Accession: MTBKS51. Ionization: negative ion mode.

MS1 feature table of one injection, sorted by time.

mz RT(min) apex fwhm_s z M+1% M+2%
572.231 6.30 2.0e1 4 - - -
113.027 6.30 4.1e0 3 - - -
561.327 6.31 2.2e1 5 - - -
178.986 6.32 1.1e1 4 - - -
709.400 6.32 5.1e0 4 - - -
146.942 6.33 1.8e1 11 - - -
616.282 6.33 1.3e1 4 - - -
675.275 6.33 3.5e1 6 - - -
575.311 6.33 1.1e1 6 - - -
218.873 6.33 1.0e1 5 - - -
183.020 6.34 1.3e1 3 - - -
125.930 6.34 9.1e0 8 - - -
692.078 6.34 6.1e0 5 - - -
599.300 6.34 6.1e0 5 - - -
562.321 6.35 6.1e0 7 - - -
509.959 6.36 9.3e0 3 - - -
641.116 6.37 6.4e1 8 - - -
117.931 6.37 2.2e1 6 - - -
135.121 6.37 2.1e1 4 - - -
179.110 6.38 6.0e1 5 1 20 -
641.127 6.38 5.8e1 4 - - -
137.013 6.38 4.4e1 12 - - -
438.033 6.38 4.1e1 5 - - -
162.990 6.38 1.7e1 13 - - -
1083.411 6.38 1.8e1 3 - - -
607.358 6.38 1.4e1 5 - - -
596.124 6.38 1.3e1 4 - - -
621.351 6.38 1.3e1 5 - - -
133.017 6.38 1.1e1 5 - - -
677.136 6.38 1.1e1 7 - - -
676.275 6.38 1.0e1 3 - - -
389.137 6.38 6.1e0 4 - - -
439.039 6.39 2.5e1 4 - - -
745.275 6.39 5.1e0 3 - - -
469.172 6.41 2.2e1 4 - - -
410.043 6.41 1.0e1 3 - - -
617.272 6.42 3.0e1 6 - - -
100.936 6.42 2.1e1 11 - - -
611.153 6.42 1.6e1 3 - - -
185.043 6.42 1.1e1 5 - - -
596.115 6.42 8.1e0 3 - - -
115.009 6.42 7.1e0 5 - - -
606.346 6.44 1.2e1 3 - - -
789.277 6.44 7.3e0 4 - - -
118.993 6.44 7.1e0 5 - - -
751.374 6.44 5.1e0 3 - - -
389.126 6.48 5.1e0 5 - - -
137.013 6.49 3.9e1 9 - - -
134.992 6.49 1.4e1 9 - - -
145.935 6.49 1.4e1 3 - - -
174.879 6.49 9.3e0 2 - - -
125.876 6.49 7.1e0 4 - - -
100.933 6.49 1.7e1 7 - - -
563.344 6.49 1.6e1 5 - - -
183.018 6.49 1.2e1 8 - - -
447.173 6.49 9.1e0 7 - - -
606.357 6.49 9.1e0 2 - - -
125.935 6.49 8.1e0 6 - - -
134.895 6.49 7.5e0 6 - - -
603.337 6.50 8.1e0 5 - - -
352.855 6.50 6.1e0 4 - - -
114.936 6.51 9.4e0 4 - - -
146.944 6.52 1.9e1 18 - - -
791.245 6.52 6.1e0 4 - - -
162.988 6.53 1.6e1 6 - - -
125.931 6.53 7.1e0 6 - - -
165.913 6.53 6.4e0 3 - - -
390.204 6.54 1.1e1 7 - - -
629.211 6.54 5.1e0 3 - - -
789.256 6.55 2.2e1 5 - - -
605.357 6.55 2.1e1 4 - - -
173.876 6.55 1.5e1 7 - - -
262.859 6.55 9.1e0 3 - - -
100.937 6.56 2.3e1 9 - - -
103.927 6.56 1.9e1 10 - - -
146.937 6.57 1.5e1 6 - - -
561.326 6.57 1.5e1 4 - - -
753.369 6.57 5.1e0 5 - - -
659.078 6.57 5.1e0 6 - - -
471.190 6.58 5.4e1 7 - - -
225.116 6.58 2.7e1 4 - - -
612.078 6.58 2.5e1 6 - - -
134.987 6.58 1.2e1 9 - - -
527.261 6.58 5.1e0 5 - - -
117.931 6.59 2.2e1 15 - - -
521.336 6.59 1.3e1 7 - - -
603.343 6.60 3.6e1 5 - - -
677.149 6.60 1.5e1 5 - - -
218.874 6.60 1.5e1 8 - - -
145.935 6.60 1.3e1 5 - - -
133.014 6.60 6.1e0 6 - - -
563.351 6.62 1.0e1 5 - - -
352.868 6.62 9.1e0 10 - - -
135.899 6.62 5.5e0 7 - - -
429.192 6.62 5.1e0 5 - - -
114.938 6.63 1.0e1 4 - - -
187.858 6.63 5.1e0 5 - - -
137.012 6.65 4.6e1 34 - - -
144.922 6.65 1.3e1 4 - - -
606.364 6.65 8.1e0 3 - - -
134.902 6.65 7.1e0 4 - - -
112.987 6.66 9.1e0 7 - - -
618.256 6.66 7.1e0 4 - - -
178.980 6.67 1.9e1 6 - - -
118.930 6.67 1.2e1 5 - - -
587.362 6.67 7.1e0 3 - - -
438.033 6.67 6.1e0 3 - - -
645.258 6.68 3.0e1 8 - - -
100.934 6.68 2.2e1 5 - - -
145.931 6.69 1.7e1 4 - - -
174.878 6.69 1.5e1 7 - - -
134.989 6.69 1.3e1 5 - - -
123.908 6.71 7.1e0 3 - - -
112.993 6.71 6.1e0 7 - - -
586.249 6.71 5.1e0 4 - - -
663.241 6.71 5.1e0 5 - - -
187.850 6.72 5.1e0 4 - - -
229.020 6.73 6.1e0 3 - - -
665.345 6.73 4.1e0 6 - - -
534.071 6.74 2.3e1 3 - - -
178.983 6.74 1.6e1 5 - - -
145.936 6.74 1.4e1 4 - - -
165.908 6.74 7.1e0 6 - - -
789.252 6.74 6.1e0 5 - - -
136.903 6.74 5.1e0 4 - - -
146.940 6.75 2.1e1 11 - - -
134.993 6.76 1.8e1 8 - - -
144.929 6.76 1.2e1 14 - - -
125.877 6.76 1.1e1 3 - - -
114.938 6.76 8.1e0 5 - - -
100.938 6.76 2.8e1 12 - - -
145.929 6.76 1.4e1 3 - - -
127.949 6.79 5.1e0 5 - - -
110.949 6.80 4.1e0 5 - - -
103.925 6.81 1.8e1 9 - - -
619.326 6.82 9.1e0 6 - - -
183.017 6.83 1.7e1 5 - - -
162.988 6.84 1.8e1 11 - - -
217.862 6.84 1.0e1 5 - - -
262.860 6.86 1.2e1 8 - - -
115.923 6.87 3.9e1 13 - - -
479.253 6.87 1.4e1 5 - - -
178.982 6.87 1.4e1 3 - - -
118.993 6.87 1.0e1 3 - - -
561.338 6.87 7.3e0 5 - - -
925.398 6.90 7.1e0 6 - - -
911.325 6.92 6.1e0 4 - - -
479.262 6.93 1.1e1 5 - - -
102.951 6.93 3.4e1 28 - - -
174.882 6.94 1.4e1 5 - - -
114.943 6.94 9.0e0 6 - - -
178.987 6.95 1.2e1 4 - - -
165.912 6.95 7.3e0 3 - - -
605.358 6.96 1.2e1 4 - - -
101.948 6.96 6.1e0 2 - - -
134.992 6.97 1.3e1 5 - - -
217.868 6.98 1.2e1 2 - - -
117.932 7.00 2.4e1 21 - - -
441.222 7.00 8.7e0 6 - - -
190.935 7.04 1.4e1 8 - - -
178.985 7.04 1.5e1 7 - - -
272.793 7.04 1.1e1 4 - - -
103.925 7.05 1.7e1 12 - - -
114.940 7.05 1.1e1 5 - - -
125.935 7.06 1.5e1 7 - - -
102.953 7.07 3.5e1 10 - - -
101.942 7.07 1.3e1 4 - - -
135.904 7.07 9.1e0 6 - - -
469.789 7.07 8.1e0 3 - - -
123.903 7.07 7.1e0 3 - - -
352.858 7.09 1.1e1 3 - - -
190.928 7.10 1.5e1 6 - - -
174.881 7.10 1.5e1 6 - - -
218.874 7.12 1.1e1 17 - - -
134.899 7.12 8.1e0 8 - - -
112.991 7.13 6.7e0 6 - - -
134.991 7.14 1.7e1 10 - - -
101.934 7.14 8.9e0 4 - - -
547.354 7.16 1.1e1 7 - - -
180.903 7.17 5.1e0 4 - - -
118.931 7.18 7.4e0 4 - - -
103.922 7.19 1.7e1 3 - - -
144.925 7.19 1.7e1 4 - - -
162.897 7.20 6.1e0 5 - - -
100.935 7.20 2.8e1 28 - - -
352.867 7.20 8.1e0 4 - - -
125.875 7.20 7.7e0 10 - - -
172.863 7.20 6.2e0 5 - - -
137.012 7.21 4.4e1 16 - - -
183.019 7.22 1.6e1 4 - - -
127.942 7.22 5.9e0 6 - - -
613.267 7.23 5.1e0 4 - - -
102.950 7.26 3.8e1 15 - - -
206.975 7.26 3.0e1 4 - - -
144.927 7.26 1.9e1 6 - - -
173.872 7.26 1.8e1 3 - - -
235.934 7.26 8.1e0 3 - - -
379.800 7.26 6.1e0 5 - - -
126.935 7.26 5.1e0 2 - - -
102.954 7.26 2.2e1 5 - - -
112.993 7.27 8.0e0 3 - - -
127.935 7.27 7.1e0 4 - - -
145.933 7.28 2.3e1 13 - - -
103.926 7.28 1.8e1 7 - - -
577.346 7.28 4.2e0 3 - - -
125.880 7.29 9.1e0 8 - - -
162.986 7.30 1.9e1 11 - - -
169.880 7.30 6.2e0 4 - - -
178.983 7.31 1.0e1 5 - - -
122.897 7.31 5.1e0 6 - - -
187.861 7.31 5.1e0 4 - - -
242.180 7.32 6.4e1 10 - - -
114.940 7.33 1.4e1 11 - - -
146.937 7.37 1.7e1 5 - - -
145.931 7.39 2.4e1 3 - - -
154.944 7.39 6.1e0 5 - - -
391.121 7.40 7.2e0 6 - - -
458.154 7.42 3.7e1 7 - - -
190.936 7.42 1.3e1 5 - - -
118.935 7.42 1.2e1 6 - - -
169.885 7.42 5.1e0 3 - - -
117.932 7.43 2.1e1 16 - - -
476.099 7.43 1.5e1 4 - - -
118.995 7.43 1.1e1 19 - - -
100.934 7.44 2.3e1 4 - - -
144.923 7.46 2.0e1 5 - - -
103.921 7.46 1.6e1 3 - - -
104.927 7.46 4.1e0 6 - - -
589.373 7.47 1.1e1 4 - - -
242.177 7.48 3.8e1 4 - - -
187.853 7.48 9.1e0 14 - - -
137.014 7.48 3.8e1 6 - - -
162.898 7.49 6.1e0 5 - - -
101.941 7.50 1.1e1 4 - - -
146.941 7.51 2.5e1 9 - - -
589.356 7.51 8.1e0 5 - - -
113.934 7.53 5.1e0 6 - - -
927.445 7.53 8.1e0 3 - - -
127.873 7.54 6.1e0 4 - - -
458.152 7.55 2.5e1 2 - - -
125.874 7.56 8.5e0 8 - - -
137.012 7.57 4.3e1 67 - - -
183.015 7.57 1.4e1 3 - - -
112.986 7.57 8.1e0 8 - - -
103.922 7.58 1.8e1 3 - - -
173.877 7.58 1.6e1 10 - - -
118.930 7.58 1.1e1 4 - - -
174.884 7.59 1.4e1 4 - - -
123.904 7.59 6.1e0 6 - - -
156.899 7.60 5.1e0 6 - - -
110.952 7.60 4.1e0 5 - - -
218.875 7.62 1.5e1 8 - - -
190.881 7.62 8.1e0 5 - - -
145.929 7.63 1.5e1 4 - - -
576.091 7.64 1.1e1 3 - - -
154.945 7.65 5.1e0 5 - - -
262.869 7.66 1.5e1 3 - - -
162.986 7.68 2.0e1 8 - - -
165.903 7.70 6.1e0 4 - - -
344.875 7.70 5.3e0 4 - - -
125.931 7.70 1.5e1 6 - - -
604.336 7.70 4.1e0 6 - - -
127.871 7.71 5.7e0 5 - - -
379.788 7.72 7.1e0 4 - - -
100.936 7.73 3.3e1 24 - - -
125.877 7.74 1.0e1 4 - - -
173.877 7.75 2.1e1 12 - - -
183.016 7.75 1.6e1 5 - - -
125.932 7.75 1.5e1 8 - - -
103.925 7.75 1.8e1 4 - - -
146.893 7.75 7.6e0 5 - - -
263.867 7.75 7.1e0 6 - - -
105.939 7.75 5.1e0 7 - - -
173.936 7.75 5.1e0 6 - - -
146.937 7.76 1.9e1 4 - - -
103.923 7.76 1.6e1 7 - - -
219.872 7.77 7.1e0 4 - - -
162.902 7.77 5.1e0 2 - - -
225.903 7.77 5.1e0 8 - - -
117.935 7.78 2.5e1 8 - - -
144.921 7.78 2.1e1 6 - - -
127.947 7.78 5.1e0 4 - - -
113.933 7.78 5.1e0 4 - - -
206.973 7.79 2.9e1 4 - - -
178.981 7.80 1.4e1 4 - - -
101.946 7.80 7.4e0 3 - - -
110.948 7.80 5.1e0 3 - - -
378.775 7.81 7.1e0 5 - - -
145.932 7.82 2.3e1 8 - - -
262.865 7.82 1.6e1 9 - - -
199.858 7.84 9.1e0 4 - - -
216.865 7.85 7.5e0 7 - - -
146.945 7.86 2.2e1 6 - - -
162.990 7.87 2.0e1 6 - - -
562.104 7.89 1.7e1 5 - - -
531.284 7.89 1.2e1 3 - - -
180.975 7.89 5.1e0 3 - - -
118.997 7.90 1.0e1 8 - - -
125.930 7.91 1.8e1 5 - - -
378.780 7.91 8.1e0 5 - - -
425.119 7.91 4.1e0 4 - - -
183.015 7.91 1.4e1 4 - - -
200.867 7.91 7.1e0 3 - - -
146.938 7.92 2.0e1 6 - - -
114.935 7.92 1.4e1 4 - - -
117.930 7.93 3.1e1 12 - - -
125.879 7.93 1.0e1 5 - - -
217.876 7.93 9.1e0 3 - - -
737.409 7.94 4.1e0 5 - - -
112.990 7.95 1.0e1 11 - - -
145.932 7.96 1.9e1 5 - - -
531.299 7.97 1.1e1 6 - - -
114.939 7.98 1.3e1 6 - - -
174.877 7.98 1.3e1 5 - - -
126.935 7.98 6.1e0 6 - - -
162.986 7.99 1.7e1 14 - - -
134.994 7.99 1.3e1 6 - - -
146.942 8.00 2.5e1 6 - - -
517.109 8.00 1.8e1 4 - - -
679.053 8.00 7.7e0 3 - - -
190.870 8.00 5.1e0 4 - - -
617.019 8.00 5.1e0 4 - - -
563.111 8.01 5.4e1 8 - - -
134.897 8.01 1.4e1 11 - - -
112.985 8.01 8.1e0 11 - - -
100.938 8.02 3.4e1 7 - - -
190.928 8.02 1.2e1 19 - - -
183.022 8.02 1.2e1 3 - - -
145.935 8.02 2.1e1 11 - - -
562.103 8.03 5.9e1 10 - - -
125.931 8.03 2.1e1 10 - - -
173.879 8.03 2.1e1 4 - - -
564.108 8.03 2.0e1 6 - - -
103.923 8.04 1.4e1 7 - - -
262.866 8.04 1.3e1 8 - - -
534.119 8.06 2.0e1 5 - - -
263.864 8.06 7.1e0 4 - - -
183.019 8.08 1.3e1 7 - - -
250.855 8.08 4.1e0 4 - - -
100.935 8.11 3.5e1 16 - - -
146.945 8.11 2.1e1 6 - - -
235.930 8.12 1.0e1 7 - - -
103.921 8.13 1.4e1 4 - - -
162.984 8.13 1.3e1 6 - - -
557.312 8.13 9.1e0 3 - - -
190.934 8.13 1.2e1 5 - - -
117.931 8.14 2.4e1 8 - - -
118.931 8.14 1.2e1 5 - - -
118.994 8.14 9.7e0 3 - - -
127.877 8.15 6.1e0 9 - - -
534.121 8.17 1.3e1 4 - - -
134.901 8.17 9.4e0 6 - - -
352.857 8.17 8.1e0 6 - - -
147.898 8.17 5.1e0 4 - - -
187.856 8.18 1.6e1 4 - - -
206.973 8.19 2.9e1 7 - - -
146.941 8.19 2.0e1 7 - - -
122.900 8.19 6.1e0 4 - - -
187.983 8.19 5.1e0 2 - - -
199.855 8.19 8.1e0 5 - - -
125.931 8.20 2.3e1 11 - - -
114.938 8.20 1.1e1 7 - - -
206.979 8.21 3.0e1 7 - - -
102.951 8.22 3.7e1 78 - - -
178.984 8.22 1.2e1 4 - - -
135.898 8.22 1.0e1 7 - - -
173.880 8.23 2.1e1 6 - - -
677.133 8.24 6.1e0 6 - - -
169.892 8.24 5.1e0 3 - - -
146.943 8.24 2.1e1 6 - - -
183.017 8.24 1.2e1 7 - - -
517.091 8.24 4.6e0 7 - - -
472.097 8.26 5.1e0 4 - - -
190.870 8.27 6.1e0 4 - - -
118.996 8.28 6.5e0 4 - - -
145.936 8.30 1.6e1 4 - - -
178.980 8.30 9.1e0 5 - - -
117.934 8.31 2.4e1 7 - - -
165.905 8.31 8.6e0 9 - - -
512.265 8.31 7.0e0 4 - - -
112.989 8.32 1.1e1 5 - - -
119.000 8.32 8.1e0 3 - - -
206.976 8.34 2.7e1 7 - - -
135.902 8.35 8.4e0 3 - - -
162.985 8.37 1.8e1 5 - - -
127.874 8.37 8.7e0 2 - - -
114.937 8.38 1.2e1 3 - - -
103.920 8.41 1.5e1 5 - - -
134.898 8.41 1.1e1 6 - - -
171.879 8.41 6.6e0 4 - - -
117.933 8.41 2.9e1 7 - - -
648.124 8.42 4.1e0 4 - - -
173.873 8.43 1.9e1 8 - - -
707.332 8.43 4.1e0 7 - - -
206.980 8.44 2.7e1 4 - - -
145.935 8.44 2.0e1 9 - - -
315.188 8.44 4.1e0 3 - - -
145.930 8.46 2.1e1 4 - - -
218.878 8.46 1.1e1 4 - - -
146.887 8.46 5.1e0 4 - - -
